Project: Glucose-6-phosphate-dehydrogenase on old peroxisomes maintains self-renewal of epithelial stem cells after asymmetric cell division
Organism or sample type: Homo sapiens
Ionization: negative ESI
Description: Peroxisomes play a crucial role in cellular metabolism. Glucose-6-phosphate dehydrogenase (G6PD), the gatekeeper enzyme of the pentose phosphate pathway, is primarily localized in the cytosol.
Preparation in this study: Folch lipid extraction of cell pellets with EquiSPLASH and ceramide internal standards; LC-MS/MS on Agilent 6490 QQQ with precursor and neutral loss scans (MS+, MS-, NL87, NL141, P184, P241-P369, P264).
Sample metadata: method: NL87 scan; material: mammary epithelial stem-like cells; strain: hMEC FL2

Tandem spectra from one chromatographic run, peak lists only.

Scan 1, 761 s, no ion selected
| m/z | rel. int. |
|---|---|
| 704.600 | 34 |
| 724.500 | 34 |
| 788.500 | 100 |
| 789.700 | 45 |
| 812.800 | 34 |
| 815.700 | 48 |
| 832.700 | 34 |
| 840.700 | 54 |
| 901.300 | 34 |
| 907.500 | 34 |

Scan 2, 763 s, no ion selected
| m/z | rel. int. |
|---|---|
| 711.400 | 32 |
| 731.300 | 32 |
| 738.700 | 32 |
| 772.500 | 54 |
| 773.300 | 61 |
| 788.500 | 100 |
| 789.300 | 45 |
| 789.800 | 62 |
| 794.600 | 32 |
| 842.300 | 43 |

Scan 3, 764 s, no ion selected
| m/z | rel. int. |
|---|---|
| 703.100 | 38 |
| 729.200 | 38 |
| 776.300 | 38 |
| 778.400 | 41 |
| 788.400 | 100 |
| 789.300 | 67 |
| 790.100 | 46 |
| 795.000 | 38 |
| 821.200 | 38 |
| 840.400 | 51 |

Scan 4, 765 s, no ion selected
| m/z | rel. int. |
|---|---|
| 725.500 | 40 |
| 738.200 | 40 |
| 753.200 | 61 |
| 760.600 | 40 |
| 788.500 | 100 |
| 789.100 | 78 |
| 789.700 | 63 |
| 870.000 | 40 |
| 888.700 | 40 |
| 908.500 | 40 |

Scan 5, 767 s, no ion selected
| m/z | rel. int. |
|---|---|
| 726.000 | 51 |
| 759.500 | 51 |
| 788.500 | 100 |
| 789.100 | 53 |
| 789.600 | 89 |
| 798.100 | 51 |
| 815.500 | 51 |
| 835.400 | 51 |
| 873.900 | 51 |
| 913.700 | 51 |

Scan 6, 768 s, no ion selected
| m/z | rel. int. |
|---|---|
| 749.600 | 76 |
| 760.300 | 48 |
| 772.200 | 60 |
| 788.600 | 100 |
| 793.800 | 61 |
| 814.300 | 65 |
| 827.200 | 54 |
| 829.900 | 48 |
| 909.100 | 48 |
| 919.000 | 48 |

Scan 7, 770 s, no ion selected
| m/z | rel. int. |
|---|---|
| 753.600 | 53 |
| 756.200 | 46 |
| 774.200 | 86 |
| 788.400 | 100 |
| 789.600 | 83 |
| 790.800 | 55 |
| 803.500 | 80 |
| 824.800 | 46 |
| 841.400 | 72 |
| 842.500 | 60 |

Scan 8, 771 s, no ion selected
| m/z | rel. int. |
|---|---|
| 786.800 | 47 |
| 787.700 | 50 |
| 788.300 | 80 |
| 789.300 | 100 |
| 814.500 | 83 |
| 841.900 | 52 |
| 846.300 | 47 |
| 865.000 | 47 |
| 878.800 | 47 |
| 882.400 | 47 |

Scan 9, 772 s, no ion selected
| m/z | rel. int. |
|---|---|
| 773.700 | 35 |
| 788.400 | 100 |
| 788.900 | 33 |
| 789.400 | 59 |
| 790.600 | 27 |
| 811.300 | 38 |
| 814.700 | 36 |
| 815.500 | 34 |
| 842.400 | 42 |
| 876.600 | 24 |

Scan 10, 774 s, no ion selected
| m/z | rel. int. |
|---|---|
| 716.700 | 17 |
| 717.800 | 17 |
| 788.400 | 100 |
| 789.300 | 26 |
| 793.700 | 17 |
| 815.800 | 27 |
| 828.600 | 17 |
| 838.600 | 17 |
| 840.500 | 26 |
| 848.500 | 17 |

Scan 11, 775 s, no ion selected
| m/z | rel. int. |
|---|---|
| 772.400 | 65 |
| 775.100 | 52 |
| 786.500 | 59 |
| 788.300 | 100 |
| 789.200 | 79 |
| 790.200 | 69 |
| 824.700 | 44 |
| 859.900 | 44 |
| 899.900 | 44 |
| 919.700 | 44 |

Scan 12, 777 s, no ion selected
| m/z | rel. int. |
|---|---|
| 706.900 | 36 |
| 747.400 | 37 |
| 773.000 | 36 |
| 788.300 | 100 |
| 789.100 | 60 |
| 790.500 | 58 |
| 796.400 | 36 |
| 805.200 | 36 |
| 814.900 | 48 |
| 828.800 | 36 |

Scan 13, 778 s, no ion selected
| m/z | rel. int. |
|---|---|
| 754.800 | 36 |
| 755.600 | 46 |
| 762.500 | 43 |
| 777.000 | 35 |
| 780.600 | 35 |
| 788.300 | 100 |
| 789.600 | 57 |
| 796.900 | 35 |
| 898.900 | 35 |
| 905.500 | 36 |

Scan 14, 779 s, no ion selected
| m/z | rel. int. |
|---|---|
| 714.100 | 50 |
| 739.100 | 50 |
| 786.600 | 69 |
| 788.300 | 100 |
| 803.600 | 76 |
| 814.200 | 76 |
| 870.800 | 50 |
| 871.400 | 83 |
| 880.600 | 50 |
| 888.000 | 50 |

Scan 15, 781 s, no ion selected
| m/z | rel. int. |
|---|---|
| 705.500 | 47 |
| 724.400 | 47 |
| 753.700 | 55 |
| 760.600 | 77 |
| 786.800 | 47 |
| 788.600 | 74 |
| 789.600 | 100 |
| 822.800 | 47 |
| 844.300 | 51 |
| 888.700 | 47 |

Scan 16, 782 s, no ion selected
| m/z | rel. int. |
|---|---|
| 703.400 | 38 |
| 753.200 | 45 |
| 753.700 | 56 |
| 754.400 | 49 |
| 788.400 | 100 |
| 789.200 | 54 |
| 789.600 | 52 |
| 790.400 | 48 |
| 801.600 | 38 |
| 815.500 | 61 |

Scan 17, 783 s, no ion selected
| m/z | rel. int. |
|---|---|
| 701.700 | 29 |
| 774.700 | 39 |
| 788.400 | 100 |
| 789.600 | 67 |
| 790.400 | 43 |
| 799.700 | 29 |
| 809.600 | 29 |
| 814.700 | 39 |
| 855.500 | 29 |
| 869.200 | 29 |

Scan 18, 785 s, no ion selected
| m/z | rel. int. |
|---|---|
| 719.600 | 48 |
| 755.600 | 48 |
| 759.300 | 48 |
| 781.600 | 48 |
| 788.400 | 100 |
| 789.700 | 62 |
| 813.700 | 72 |
| 814.500 | 66 |
| 815.200 | 48 |
| 919.500 | 48 |

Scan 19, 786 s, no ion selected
| m/z | rel. int. |
|---|---|
| 723.800 | 47 |
| 753.900 | 47 |
| 760.500 | 71 |
| 773.200 | 69 |
| 775.200 | 47 |
| 788.600 | 100 |
| 789.400 | 75 |
| 790.200 | 59 |
| 836.700 | 47 |
| 879.000 | 47 |

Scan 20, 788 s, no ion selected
| m/z | rel. int. |
|---|---|
| 719.500 | 27 |
| 748.200 | 27 |
| 758.200 | 27 |
| 771.900 | 27 |
| 788.600 | 100 |
| 789.200 | 29 |
| 790.600 | 34 |
| 871.000 | 27 |
| 883.600 | 27 |
| 918.800 | 29 |

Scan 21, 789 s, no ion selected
| m/z | rel. int. |
|---|---|
| 730.100 | 68 |
| 760.300 | 100 |
| 788.700 | 84 |
| 790.500 | 92 |
| 809.800 | 68 |
| 813.200 | 68 |
| 822.200 | 68 |
| 848.300 | 68 |
| 865.600 | 68 |
| 888.000 | 68 |

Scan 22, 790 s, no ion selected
| m/z | rel. int. |
|---|---|
| 761.400 | 67 |
| 771.900 | 56 |
| 774.100 | 78 |
| 774.500 | 69 |
| 788.500 | 62 |
| 789.100 | 72 |
| 790.300 | 86 |
| 820.400 | 56 |
| 840.600 | 100 |
| 863.600 | 63 |

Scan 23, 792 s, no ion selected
| m/z | rel. int. |
|---|---|
| 723.700 | 35 |
| 745.900 | 36 |
| 774.400 | 61 |
| 786.600 | 36 |
| 788.700 | 100 |
| 789.500 | 47 |
| 805.500 | 35 |
| 815.300 | 36 |
| 872.200 | 36 |
| 898.300 | 36 |

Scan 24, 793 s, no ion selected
| m/z | rel. int. |
|---|---|
| 704.200 | 93 |
| 721.900 | 60 |
| 753.400 | 81 |
| 774.500 | 100 |
| 783.900 | 60 |
| 788.300 | 76 |
| 788.700 | 73 |
| 793.700 | 60 |
| 829.800 | 60 |
| 849.600 | 60 |

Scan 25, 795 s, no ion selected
| m/z | rel. int. |
|---|---|
| 712.900 | 69 |
| 752.600 | 69 |
| 762.300 | 69 |
| 768.800 | 69 |
| 786.100 | 95 |
| 788.400 | 100 |
| 796.000 | 70 |
| 854.200 | 69 |
| 871.600 | 69 |
| 883.900 | 69 |

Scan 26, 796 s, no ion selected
| m/z | rel. int. |
|---|---|
| 711.700 | 56 |
| 735.100 | 56 |
| 757.000 | 61 |
| 763.700 | 56 |
| 767.600 | 56 |
| 787.300 | 56 |
| 788.200 | 100 |
| 803.300 | 56 |
| 807.100 | 56 |
| 859.100 | 56 |

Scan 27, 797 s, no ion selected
| m/z | rel. int. |
|---|---|
| 713.500 | 66 |
| 749.600 | 66 |
| 762.100 | 66 |
| 771.900 | 66 |
| 788.200 | 87 |
| 788.600 | 91 |
| 816.300 | 100 |
| 844.000 | 65 |
| 853.900 | 66 |
| 916.100 | 66 |

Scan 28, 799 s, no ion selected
| m/z | rel. int. |
|---|---|
| 754.500 | 81 |
| 757.000 | 45 |
| 760.600 | 52 |
| 788.400 | 99 |
| 789.300 | 58 |
| 790.500 | 68 |
| 816.500 | 100 |
| 832.500 | 45 |
| 842.300 | 45 |
| 895.700 | 45 |

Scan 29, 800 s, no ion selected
| m/z | rel. int. |
|---|---|
| 772.100 | 42 |
| 788.400 | 100 |
| 816.500 | 86 |
| 817.600 | 69 |
| 819.500 | 65 |
| 823.900 | 42 |
| 827.300 | 43 |
| 842.500 | 51 |
| 863.600 | 42 |
| 919.300 | 42 |

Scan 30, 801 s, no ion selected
| m/z | rel. int. |
|---|---|
| 760.500 | 48 |
| 789.500 | 73 |
| 814.300 | 46 |
| 816.600 | 100 |
| 818.700 | 74 |
| 825.400 | 46 |
| 842.500 | 64 |
| 843.500 | 56 |
| 862.600 | 46 |
| 878.700 | 45 |
